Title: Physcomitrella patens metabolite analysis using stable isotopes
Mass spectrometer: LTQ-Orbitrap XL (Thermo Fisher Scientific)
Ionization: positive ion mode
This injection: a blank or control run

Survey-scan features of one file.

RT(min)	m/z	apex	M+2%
6.68	285.102	8.2e3	-
6.68	234.019	8.0e3	-
6.68	157.964	6.7e3	-
6.68	268.965	6.6e3	-
6.68	262.050	6.2e3	-
6.68	172.932	5.4e3	-
6.71	142.962	2.0e4	-
6.71	578.874	1.1e4	-
6.71	173.005	9.9e3	-
6.71	167.982	7.6e3	-
6.71	204.045	5.7e3	-
6.71	217.957	5.7e3	-
6.74	197.849	1.3e4	-
6.74	424.238	1.1e4	-
6.74	250.209	8.1e3	-
6.74	168.484	6.2e3	-
6.77	202.029	1.4e4	-
6.77	235.169	6.0e3	-
6.77	249.008	5.9e3	-
6.77	372.319	5.5e3	-
6.77	168.982	5.4e3	-
6.81	164.026	5.7e3	-
6.84	578.849	5.0e3	-
6.87	157.055	3.4e4	-
6.87	192.043	3.2e4	-
6.87	271.916	2.2e4	-
6.87	152.050	9.1e3	-
6.87	325.921	8.6e3	-
6.87	538.149	6.5e3	-
6.87	349.864	5.7e3	-
6.87	201.999	5.5e3	-
6.87	146.527	5.1e3	-
6.87	236.053	4.8e3	-
6.91	148.055	2.6e4	-
6.91	210.054	2.3e4	-
6.91	181.056	2.3e4	-
6.91	167.031	1.2e4	-
6.91	197.845	8.9e3	-
6.91	188.975	8.1e3	-
6.91	241.050	7.8e3	-
